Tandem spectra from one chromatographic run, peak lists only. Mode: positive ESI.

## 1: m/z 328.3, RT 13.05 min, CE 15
75.0,359
76.0,100
152.1,88
173.1,100
179.0,123
212.1,86
216.0,96
240.5,80
242.2,89
243.3,177
245.9,94
286.2,999
287.2,124
294.4,77

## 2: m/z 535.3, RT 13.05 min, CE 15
179.0,893
180.0,196
181.0,124
193.0,53
195.0,113
253.0,593
254.0,50
254.0,66
255.1,999
256.1,290
257.0,99
271.0,63
297.1,286
298.1,77

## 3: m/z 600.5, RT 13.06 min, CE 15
89.1,117
103.8,161
115.1,200
156.1,130
161.1,71
201.1,72
462.7,72
462.8,75
467.4,101
583.5,435
584.5,97
592.6,76
600.4,195
600.5,999

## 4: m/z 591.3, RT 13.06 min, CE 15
362.8,95
419.1,82
471.3,92
481.1,140
548.1,104
556.3,82
575.1,999
576.2,620
577.2,228
591.3,773
591.4,99
591.4,165
591.4,118
591.5,81

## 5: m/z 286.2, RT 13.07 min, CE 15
57.0,180
57.2,168
74.3,176
84.4,172
122.0,204
122.1,201
141.4,185
147.1,246
174.5,180
176.9,311
188.8,185
238.2,168
254.7,254
286.2,999

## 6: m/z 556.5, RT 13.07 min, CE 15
89.1,147
109.8,104
133.1,208
149.1,140
177.1,289
273.2,95
371.3,212
433.2,101
539.4,154
539.5,999
540.5,290
540.5,127
556.5,511
556.5,162

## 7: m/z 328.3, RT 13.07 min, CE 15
75.0,814
76.0,279
133.0,234
146.7,156
192.1,196
219.1,156
242.2,322
286.2,999
287.2,159
287.2,274
288.2,161
288.2,142
318.3,341
328.2,135

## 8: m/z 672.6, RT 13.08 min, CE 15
117.1,46
173.2,116
199.2,44
204.4,42
284.8,36
443.5,38
555.1,37
561.1,48
614.2,40
642.2,41
654.4,48
655.6,78
672.5,42
672.6,999

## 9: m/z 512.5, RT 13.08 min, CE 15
89.1,799
118.1,120
133.1,999
177.1,239
284.2,126
301.3,165
309.2,117
327.2,177
495.4,812
495.4,186
496.4,155
496.4,407
497.4,185
512.5,475

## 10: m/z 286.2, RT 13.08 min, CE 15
88.1,432
117.1,384
131.1,322
136.0,504
176.0,341
177.1,327
185.1,451
204.9,456
209.0,428
213.9,327
217.9,999
227.2,341
242.2,581
286.2,932

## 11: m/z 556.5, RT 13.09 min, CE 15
89.1,268
89.1,342
111.1,252
133.1,409
177.1,266
225.1,404
351.0,337
357.1,283
395.2,256
449.3,424
539.5,999
540.5,599
556.5,474
556.5,354

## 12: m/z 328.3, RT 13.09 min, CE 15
68.1,144
75.0,220
82.8,86
131.1,82
146.1,103
149.0,89
179.1,102
186.1,118
193.0,163
213.1,157
215.1,80
242.3,215
286.2,999
287.2,204

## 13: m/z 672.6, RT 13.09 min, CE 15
59.1,112
115.1,77
115.2,59
153.1,57
163.7,266
173.2,127
234.2,51
399.3,60
505.2,52
547.4,67
655.6,109
656.6,95
657.5,76
672.6,999

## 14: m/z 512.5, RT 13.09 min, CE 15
69.1,99
89.1,580
101.1,120
106.0,143
133.1,227
153.1,114
239.2,102
313.3,103
367.6,97
428.7,114
495.4,999
496.4,139
496.4,430
512.5,118

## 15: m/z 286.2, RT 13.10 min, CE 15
57.6,520
75.0,790
81.1,642
82.2,916
91.8,576
115.9,592
128.4,587
170.7,516
176.9,751
235.9,598
259.1,697
259.9,719
284.7,982
286.2,999

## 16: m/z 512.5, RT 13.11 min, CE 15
71.1,202
89.1,599
91.5,323
111.1,144
133.1,304
177.1,195
194.9,154
297.2,210
301.0,161
301.3,205
451.4,144
495.4,999
496.4,477
512.5,323

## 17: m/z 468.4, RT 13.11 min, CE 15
89.1,829
133.1,361
140.0,104
177.1,227
193.1,163
197.1,96
221.2,126
241.1,109
283.2,522
286.8,108
363.3,117
451.4,999
452.4,543
461.4,101

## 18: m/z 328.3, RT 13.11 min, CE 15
75.0,381
76.0,99
77.0,73
127.9,77
157.1,77
173.1,109
185.1,80
191.1,75
193.0,94
198.1,79
242.2,93
244.1,71
286.2,999
287.2,119

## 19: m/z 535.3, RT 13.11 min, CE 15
179.0,999
180.0,173
181.0,135
193.0,81
195.0,82
253.0,750
254.0,107
255.1,983
256.1,213
257.0,95
257.1,62
297.1,336
298.1,145
415.2,78

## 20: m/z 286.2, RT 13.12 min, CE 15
75.0,609
76.0,609
102.1,589
109.1,829
116.0,529
177.9,999
187.1,689
201.1,569
231.2,629
242.5,879
256.2,569
267.2,789
270.0,999
286.1,759

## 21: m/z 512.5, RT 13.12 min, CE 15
87.3,193
89.1,528
97.3,837
119.1,201
133.1,444
174.9,159
229.1,146
243.1,262
250.5,608
316.9,173
327.2,351
445.1,152
495.4,999
512.5,445

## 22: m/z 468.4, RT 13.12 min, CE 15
71.1,78
89.1,110
113.1,240
136.0,101
193.1,203
212.6,80
233.2,98
283.2,100
283.2,108
363.3,102
408.4,114
451.4,999
453.4,83
468.4,78

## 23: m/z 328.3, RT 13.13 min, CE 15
75.0,496
76.0,87
122.1,125
155.1,66
193.0,67
233.2,73
242.3,61
257.1,61
259.1,61
286.2,999
287.2,140
288.2,89
328.2,72
328.3,114

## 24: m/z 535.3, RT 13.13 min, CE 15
179.0,999
180.0,128
181.0,132
195.0,86
253.0,664
254.0,139
255.1,932
256.1,257
257.1,145
295.1,45
297.1,314
298.1,93
299.1,51
415.2,97

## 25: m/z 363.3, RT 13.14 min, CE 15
55.7,643
68.9,713
89.1,794
102.9,572
121.9,502
137.7,702
167.9,572
201.4,999
209.4,540
234.0,535
244.2,594
286.9,988
307.0,659
316.2,611

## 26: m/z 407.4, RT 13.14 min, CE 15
89.1,770
136.1,500
150.4,423
165.0,452
167.1,347
177.1,417
224.1,452
236.8,382
271.5,347
327.9,423
368.3,999
407.3,823
407.3,958
407.4,546

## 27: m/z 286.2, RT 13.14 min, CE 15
75.0,392
93.1,371
154.1,578
161.1,642
174.0,642
182.0,421
183.0,385
184.2,485
192.1,514
200.1,999
213.2,599
236.1,357
239.5,835
286.2,792

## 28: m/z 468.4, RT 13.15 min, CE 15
89.1,387
108.0,555
111.1,431
133.1,569
170.4,278
177.1,615
228.0,304
305.3,319
344.1,394
368.6,319
384.8,409
451.4,590
451.4,999
452.4,424

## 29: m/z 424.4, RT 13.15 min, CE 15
69.1,463
71.1,458
89.1,999
97.1,487
125.0,575
133.1,513
154.1,322
169.1,356
177.1,429
239.2,520
265.0,351
327.7,346
407.4,838
417.4,624

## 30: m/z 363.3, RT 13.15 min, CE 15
89.1,999
109.1,218
133.1,332
150.1,429
160.1,237
185.0,299
189.1,268
195.1,280
211.2,302
311.2,306
319.2,222
323.3,306
323.3,241
338.2,344

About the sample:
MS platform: Waters SYNAPT G2-S
